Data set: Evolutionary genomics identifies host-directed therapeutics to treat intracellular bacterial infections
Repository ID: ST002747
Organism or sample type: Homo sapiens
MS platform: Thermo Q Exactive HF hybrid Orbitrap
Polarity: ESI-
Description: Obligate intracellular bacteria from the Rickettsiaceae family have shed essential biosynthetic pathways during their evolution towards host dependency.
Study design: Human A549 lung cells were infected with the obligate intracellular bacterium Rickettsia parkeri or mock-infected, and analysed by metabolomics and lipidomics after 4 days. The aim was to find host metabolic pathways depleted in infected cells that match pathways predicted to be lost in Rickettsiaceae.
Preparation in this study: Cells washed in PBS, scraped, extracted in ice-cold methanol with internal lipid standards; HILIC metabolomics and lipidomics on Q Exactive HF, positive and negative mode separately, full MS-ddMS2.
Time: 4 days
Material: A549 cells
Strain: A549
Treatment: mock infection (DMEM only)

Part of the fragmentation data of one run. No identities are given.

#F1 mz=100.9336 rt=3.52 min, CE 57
| m/z | rel. int. |
|---|---|
| 64.9227 | 100 |
| 65.9934 | 84 |
| 100.9334 | 90 |

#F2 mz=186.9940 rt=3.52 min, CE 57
| m/z | rel. int. |
|---|---|
| 71.0138 | 5 |
| 115.0207 | 100 |

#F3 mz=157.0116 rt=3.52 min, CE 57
| m/z | rel. int. |
|---|---|
| 66.0379 | 3 |
| 89.0244 | 100 |
| 100.9257 | 7 |
| 116.9957 | 4 |

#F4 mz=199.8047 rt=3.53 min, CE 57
| m/z | rel. int. |
|---|---|
| 55.9599 | 2 |
| 61.9883 | 4 |
| 99.9255 | 8 |
| 104.9202 | 2 |
| 115.0206 | 2 |
| 162.8392 | 82 |
| 164.8359 | 74 |
| 199.8050 | 100 |

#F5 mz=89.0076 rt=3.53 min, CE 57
| m/z | rel. int. |
|---|---|
| 71.0139 | 89 |
| 87.0088 | 100 |

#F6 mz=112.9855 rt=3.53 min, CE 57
| m/z | rel. int. |
|---|---|
| 68.9957 | 100 |
| 112.9854 | 3 |

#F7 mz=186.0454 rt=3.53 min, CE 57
| m/z | rel. int. |
|---|---|
| 71.0139 | 5 |
| 114.0244 | 66 |
| 115.0207 | 27 |
| 186.0455 | 100 |

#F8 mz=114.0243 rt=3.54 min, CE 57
| m/z | rel. int. |
|---|---|
| 68.9957 | 22 |
| 69.9990 | 13 |
| 74.3442 | 6 |
| 114.0242 | 100 |

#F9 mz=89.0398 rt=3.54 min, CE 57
| m/z | rel. int. |
|---|---|
| 71.0138 | 100 |
| 79.0323 | 30 |
| 87.0085 | 88 |

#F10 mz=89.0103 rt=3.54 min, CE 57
| m/z | rel. int. |
|---|---|
| 71.0138 | 100 |
| 87.0088 | 68 |

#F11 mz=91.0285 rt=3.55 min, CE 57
| m/z | rel. int. |
|---|---|
| 52.6484 | 5 |
| 55.4352 | 5 |
| 59.3147 | 5 |
| 63.4324 | 5 |
| 67.2259 | 5 |
| 71.0100 | 7 |
| 77.0338 | 6 |
| 91.0286 | 100 |

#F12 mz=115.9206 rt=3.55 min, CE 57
| m/z | rel. int. |
|---|---|
| 99.9257 | 83 |
| 115.9207 | 100 |

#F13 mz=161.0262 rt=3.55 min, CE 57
| m/z | rel. int. |
|---|---|
| 115.0207 | 100 |
| 116.9284 | 8 |

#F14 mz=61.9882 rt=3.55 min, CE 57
| m/z | rel. int. |
|---|---|
| 61.9882 | 100 |

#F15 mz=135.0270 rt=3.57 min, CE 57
| m/z | rel. int. |
|---|---|
| 54.1438 | 4 |
| 61.1948 | 4 |
| 79.3895 | 5 |
| 115.0208 | 100 |
| 127.2232 | 5 |

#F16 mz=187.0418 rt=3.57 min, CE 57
| m/z | rel. int. |
|---|---|
| 71.0138 | 3 |
| 115.0207 | 61 |
| 187.0418 | 100 |

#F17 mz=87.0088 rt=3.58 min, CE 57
| m/z | rel. int. |
|---|---|
| 66.0991 | 26 |
| 87.0086 | 100 |

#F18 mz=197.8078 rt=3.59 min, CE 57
| m/z | rel. int. |
|---|---|
| 154.0706 | 5 |
| 160.8420 | 38 |
| 162.8391 | 100 |
| 197.8079 | 86 |

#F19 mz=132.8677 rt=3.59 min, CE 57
| m/z | rel. int. |
|---|---|
| 59.0138 | 12 |
| 115.0024 | 6 |
| 115.0206 | 15 |
| 115.9208 | 20 |
| 132.8677 | 100 |

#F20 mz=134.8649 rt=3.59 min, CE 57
| m/z | rel. int. |
|---|---|
| 70.0156 | 5 |
| 95.1119 | 6 |
| 115.0207 | 100 |
| 134.8654 | 71 |

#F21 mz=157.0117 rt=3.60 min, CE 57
| m/z | rel. int. |
|---|---|
| 89.0245 | 100 |
| 99.9250 | 3 |
| 100.9260 | 9 |

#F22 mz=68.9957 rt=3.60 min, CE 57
| m/z | rel. int. |
|---|---|
| 50.2155 | 3 |
| 53.2100 | 3 |
| 59.6977 | 2 |
| 68.9958 | 100 |

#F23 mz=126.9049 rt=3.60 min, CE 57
| m/z | rel. int. |
|---|---|
| 61.9696 | 1 |
| 75.4710 | 1 |
| 81.8500 | 1 |
| 118.4353 | 2 |
| 126.9049 | 100 |

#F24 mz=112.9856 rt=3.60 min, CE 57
| m/z | rel. int. |
|---|---|
| 68.9957 | 100 |
| 112.9858 | 3 |

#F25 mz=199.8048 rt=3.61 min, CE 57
| m/z | rel. int. |
|---|---|
| 52.9697 | 2 |
| 99.0010 | 2 |
| 99.9256 | 9 |
| 115.0211 | 3 |
| 130.0375 | 2 |
| 162.8391 | 84 |
| 164.8360 | 85 |
| 184.0782 | 2 |
| 199.8050 | 100 |

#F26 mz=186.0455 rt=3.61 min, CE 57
| m/z | rel. int. |
|---|---|
| 71.0138 | 5 |
| 114.0244 | 75 |
| 115.0207 | 33 |
| 186.0455 | 100 |

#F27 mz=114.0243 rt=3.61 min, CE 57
| m/z | rel. int. |
|---|---|
| 68.9956 | 33 |
| 69.0416 | 5 |
| 69.9991 | 25 |
| 114.0245 | 100 |

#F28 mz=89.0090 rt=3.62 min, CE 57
| m/z | rel. int. |
|---|---|
| 71.0138 | 100 |
| 87.0086 | 78 |

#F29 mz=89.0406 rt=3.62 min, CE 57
| m/z | rel. int. |
|---|---|
| 71.0139 | 100 |
| 72.9933 | 35 |
| 87.0087 | 81 |

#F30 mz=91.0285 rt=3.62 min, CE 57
| m/z | rel. int. |
|---|---|
| 62.5912 | 6 |
| 62.9990 | 6 |
| 63.5449 | 6 |
| 66.8956 | 6 |
| 75.8542 | 6 |
| 91.0286 | 100 |

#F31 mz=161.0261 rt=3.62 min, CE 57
| m/z | rel. int. |
|---|---|
| 99.9257 | 4 |
| 115.0207 | 100 |
| 116.9284 | 13 |
| 140.9970 | 2 |

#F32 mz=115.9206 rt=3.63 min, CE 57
| m/z | rel. int. |
|---|---|
| 74.0245 | 6 |
| 99.9259 | 88 |
| 115.9207 | 100 |

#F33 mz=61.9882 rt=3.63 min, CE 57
| m/z | rel. int. |
|---|---|
| 61.9883 | 100 |

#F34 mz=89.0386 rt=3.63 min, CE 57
| m/z | rel. int. |
|---|---|
| 71.0138 | 100 |
| 87.0089 | 54 |

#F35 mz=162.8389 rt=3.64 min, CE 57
| m/z | rel. int. |
|---|---|
| 89.0241 | 3 |
| 92.9958 | 17 |
| 118.9928 | 17 |
| 119.0503 | 6 |
| 142.9928 | 6 |
| 162.8392 | 100 |

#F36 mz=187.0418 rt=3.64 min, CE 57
| m/z | rel. int. |
|---|---|
| 71.0139 | 4 |
| 115.0207 | 83 |
| 187.0418 | 100 |

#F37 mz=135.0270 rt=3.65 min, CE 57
| m/z | rel. int. |
|---|---|
| 85.8942 | 6 |
| 115.0208 | 100 |

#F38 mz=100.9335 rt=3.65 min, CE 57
| m/z | rel. int. |
|---|---|
| 60.0224 | 41 |
| 100.9335 | 100 |

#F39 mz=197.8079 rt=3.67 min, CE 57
| m/z | rel. int. |
|---|---|
| 154.0704 | 4 |
| 160.8420 | 37 |
| 162.8392 | 100 |
| 197.8080 | 79 |

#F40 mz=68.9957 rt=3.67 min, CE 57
| m/z | rel. int. |
|---|---|
| 68.9957 | 100 |
| 69.3250 | 3 |

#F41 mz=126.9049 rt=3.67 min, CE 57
| m/z | rel. int. |
|---|---|
| 53.7562 | 1 |
| 76.2838 | 1 |
| 95.1009 | 1 |
| 98.3081 | 1 |
| 126.9049 | 100 |

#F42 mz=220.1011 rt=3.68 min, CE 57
| m/z | rel. int. |
|---|---|
| 63.9623 | 100 |
| 69.4525 | 4 |
| 70.0037 | 4 |
| 79.3258 | 4 |
| 110.5110 | 4 |

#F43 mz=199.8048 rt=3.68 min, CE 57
| m/z | rel. int. |
|---|---|
| 53.9645 | 2 |
| 61.9880 | 3 |
| 99.9258 | 7 |
| 162.8391 | 100 |
| 164.8361 | 84 |
| 199.8050 | 88 |

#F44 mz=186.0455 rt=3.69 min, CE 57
| m/z | rel. int. |
|---|---|
| 71.0138 | 5 |
| 114.0244 | 65 |
| 115.0207 | 29 |
| 186.0454 | 100 |

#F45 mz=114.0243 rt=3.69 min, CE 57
| m/z | rel. int. |
|---|---|
| 68.9957 | 38 |
| 69.9991 | 26 |
| 97.9310 | 9 |
| 107.9830 | 8 |
| 114.0246 | 100 |

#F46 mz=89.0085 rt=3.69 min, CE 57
| m/z | rel. int. |
|---|---|
| 60.4083 | 23 |
| 62.3737 | 25 |
| 71.0138 | 100 |
| 87.0085 | 50 |

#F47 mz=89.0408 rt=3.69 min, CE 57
| m/z | rel. int. |
|---|---|
| 52.6447 | 33 |
| 71.0138 | 100 |
| 87.0089 | 65 |

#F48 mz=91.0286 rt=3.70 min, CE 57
| m/z | rel. int. |
|---|---|
| 62.2786 | 11 |
| 91.0286 | 100 |

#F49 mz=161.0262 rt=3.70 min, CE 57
| m/z | rel. int. |
|---|---|
| 74.9618 | 3 |
| 99.9262 | 3 |
| 115.0208 | 100 |
| 116.9284 | 19 |

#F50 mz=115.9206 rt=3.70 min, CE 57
| m/z | rel. int. |
|---|---|
| 52.1674 | 6 |
| 67.5983 | 6 |
| 91.8583 | 5 |
| 99.9258 | 87 |
| 115.9207 | 100 |

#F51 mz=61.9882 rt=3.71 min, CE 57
| m/z | rel. int. |
|---|---|
| 61.9882 | 100 |

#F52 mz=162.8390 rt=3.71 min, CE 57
| m/z | rel. int. |
|---|---|
| 89.0244 | 4 |
| 92.9959 | 10 |
| 117.0243 | 2 |
| 118.9925 | 17 |
| 119.0499 | 3 |
| 142.9929 | 4 |
| 162.8391 | 100 |

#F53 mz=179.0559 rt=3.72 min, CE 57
| m/z | rel. int. |
|---|---|
| 54.0009 | 12 |
| 73.9928 | 11 |
| 82.9273 | 12 |
| 87.0088 | 21 |
| 92.9745 | 14 |
| 92.9958 | 20 |
| 106.9356 | 49 |
| 115.0203 | 64 |
| 122.8940 | 100 |

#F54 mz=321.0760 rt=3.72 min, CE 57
| m/z | rel. int. |
|---|---|
| 62.3115 | 100 |
| 102.4242 | 100 |

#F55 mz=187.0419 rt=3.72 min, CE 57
| m/z | rel. int. |
|---|---|
| 71.0138 | 3 |
| 115.0208 | 65 |
| 187.0419 | 100 |

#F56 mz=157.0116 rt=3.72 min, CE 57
| m/z | rel. int. |
|---|---|
| 66.0255 | 4 |
| 89.0244 | 100 |
| 100.9262 | 6 |
| 101.9257 | 4 |

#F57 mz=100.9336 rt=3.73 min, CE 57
| m/z | rel. int. |
|---|---|
| 59.9592 | 50 |
| 63.0044 | 46 |
| 100.9333 | 100 |

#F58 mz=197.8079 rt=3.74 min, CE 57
| m/z | rel. int. |
|---|---|
| 154.0704 | 6 |
| 160.8421 | 36 |
| 162.8391 | 100 |
| 197.8079 | 81 |

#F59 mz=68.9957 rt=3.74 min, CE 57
| m/z | rel. int. |
|---|---|
| 68.9958 | 100 |

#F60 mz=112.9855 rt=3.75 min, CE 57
| m/z | rel. int. |
|---|---|
| 68.9958 | 100 |
| 112.9854 | 4 |

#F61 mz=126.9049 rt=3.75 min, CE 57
| m/z | rel. int. |
|---|---|
| 83.9853 | 1 |
| 126.9049 | 100 |

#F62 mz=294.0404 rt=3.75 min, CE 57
| m/z | rel. int. |
|---|---|
| 58.4046 | 5 |
| 61.9883 | 100 |
| 144.5250 | 5 |
| 186.6747 | 5 |

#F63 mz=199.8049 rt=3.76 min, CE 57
| m/z | rel. int. |
|---|---|
| 57.0188 | 2 |
| 61.9879 | 3 |
| 99.9259 | 9 |
| 116.8915 | 3 |
| 162.8391 | 100 |
| 164.8361 | 94 |
| 199.8051 | 98 |

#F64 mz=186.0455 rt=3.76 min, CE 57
| m/z | rel. int. |
|---|---|
| 71.0137 | 5 |
| 74.0246 | 3 |
| 99.9258 | 2 |
| 100.0041 | 2 |
| 114.0244 | 74 |
| 115.0207 | 38 |
| 186.0454 | 100 |

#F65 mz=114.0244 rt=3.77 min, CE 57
| m/z | rel. int. |
|---|---|
| 50.9076 | 12 |
| 58.9091 | 11 |
| 68.9956 | 47 |
| 69.9989 | 34 |
| 89.0184 | 13 |
| 94.9976 | 13 |
| 114.0243 | 100 |

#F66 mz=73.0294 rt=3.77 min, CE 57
| m/z | rel. int. |
|---|---|
| 58.3966 | 4 |
| 70.0546 | 3 |
| 70.0603 | 3 |
| 73.0295 | 100 |

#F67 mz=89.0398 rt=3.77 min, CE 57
| m/z | rel. int. |
|---|---|
| 71.0137 | 100 |
| 80.0927 | 27 |
| 87.0088 | 54 |

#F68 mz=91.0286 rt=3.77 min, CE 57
| m/z | rel. int. |
|---|---|
| 65.9408 | 14 |
| 91.0284 | 100 |

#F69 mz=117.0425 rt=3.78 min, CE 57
| m/z | rel. int. |
|---|---|
| 73.0295 | 100 |
| 99.0087 | 8 |

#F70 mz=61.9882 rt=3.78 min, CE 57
| m/z | rel. int. |
|---|---|
| 61.9883 | 100 |

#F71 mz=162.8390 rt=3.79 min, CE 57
| m/z | rel. int. |
|---|---|
| 92.9959 | 11 |
| 118.9926 | 18 |
| 121.9339 | 2 |
| 142.9929 | 4 |
| 162.8391 | 100 |

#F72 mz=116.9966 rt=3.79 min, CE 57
| m/z | rel. int. |
|---|---|
| 73.0295 | 100 |
| 99.0088 | 10 |

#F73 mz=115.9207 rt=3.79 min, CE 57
| m/z | rel. int. |
|---|---|
| 59.9180 | 6 |
| 63.0640 | 6 |
| 73.0294 | 32 |
| 84.0887 | 6 |
| 99.9258 | 88 |
| 115.9206 | 100 |

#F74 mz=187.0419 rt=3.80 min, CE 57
| m/z | rel. int. |
|---|---|
| 71.0138 | 3 |
| 115.0207 | 58 |
| 115.0408 | 1 |
| 141.8680 | 1 |
| 187.0418 | 100 |

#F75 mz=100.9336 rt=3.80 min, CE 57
| m/z | rel. int. |
|---|---|
| 50.2714 | 56 |
| 60.7277 | 56 |
| 63.6308 | 50 |
| 63.6673 | 48 |
| 78.1613 | 53 |
| 89.6555 | 51 |
| 100.9335 | 100 |

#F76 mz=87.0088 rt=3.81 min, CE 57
| m/z | rel. int. |
|---|---|
| 53.0944 | 42 |
| 87.0085 | 100 |

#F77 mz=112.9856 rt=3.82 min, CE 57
| m/z | rel. int. |
|---|---|
| 68.9957 | 100 |
| 112.9856 | 3 |

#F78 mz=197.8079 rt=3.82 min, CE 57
| m/z | rel. int. |
|---|---|
| 154.0704 | 4 |
| 160.8420 | 35 |
| 162.8392 | 100 |
| 197.8080 | 83 |

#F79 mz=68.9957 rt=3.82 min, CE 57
| m/z | rel. int. |
|---|---|
| 53.8881 | 3 |
| 60.2224 | 3 |
| 64.7177 | 3 |
| 67.3383 | 3 |
| 68.9958 | 100 |

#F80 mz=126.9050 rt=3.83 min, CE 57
| m/z | rel. int. |
|---|---|
| 62.9127 | 1 |
| 75.9471 | 1 |
| 126.9049 | 100 |

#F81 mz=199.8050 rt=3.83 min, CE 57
| m/z | rel. int. |
|---|---|
| 61.9670 | 3 |
| 77.0994 | 3 |
| 81.9669 | 3 |
| 84.0268 | 3 |
| 86.0704 | 3 |
| 99.9256 | 6 |
| 100.9322 | 3 |
| 103.9023 | 3 |
| 162.8392 | 83 |
| 164.8362 | 72 |
| 186.0104 | 3 |
| 199.8051 | 100 |

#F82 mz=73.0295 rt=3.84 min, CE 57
| m/z | rel. int. |
|---|---|
| 72.9933 | 1 |
| 73.0295 | 100 |

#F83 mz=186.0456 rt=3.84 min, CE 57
| m/z | rel. int. |
|---|---|
| 71.0139 | 5 |
| 74.0246 | 3 |
| 75.0281 | 2 |
| 100.0039 | 3 |
| 114.0244 | 63 |
| 115.0207 | 28 |
| 139.8726 | 3 |
| 186.0455 | 100 |

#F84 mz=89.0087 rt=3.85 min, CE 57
| m/z | rel. int. |
|---|---|
| 71.0139 | 100 |
| 87.0086 | 69 |

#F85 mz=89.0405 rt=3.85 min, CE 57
| m/z | rel. int. |
|---|---|
| 62.0368 | 17 |
| 71.0139 | 100 |
| 87.0088 | 75 |

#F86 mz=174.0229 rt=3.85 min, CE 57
| m/z | rel. int. |
|---|---|
| 58.0296 | 53 |
| 59.9696 | 35 |
| 73.0293 | 43 |
| 87.9992 | 48 |
| 117.0193 | 100 |
| 128.0724 | 53 |
| 165.9322 | 38 |

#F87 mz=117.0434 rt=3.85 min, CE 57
| m/z | rel. int. |
|---|---|
| 73.0295 | 100 |
| 99.0087 | 10 |

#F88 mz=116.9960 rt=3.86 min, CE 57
| m/z | rel. int. |
|---|---|
| 73.0295 | 100 |
| 99.0088 | 10 |

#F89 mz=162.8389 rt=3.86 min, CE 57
| m/z | rel. int. |
|---|---|
| 57.0587 | 2 |
| 68.9954 | 2 |
| 85.0947 | 2 |
| 92.9958 | 11 |
| 99.0092 | 2 |
| 118.9925 | 21 |
| 142.9926 | 3 |
| 162.8390 | 100 |

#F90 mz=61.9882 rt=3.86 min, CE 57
| m/z | rel. int. |
|---|---|
| 61.9883 | 100 |

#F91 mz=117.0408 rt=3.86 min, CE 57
| m/z | rel. int. |
|---|---|
| 73.0295 | 100 |
| 99.0088 | 9 |
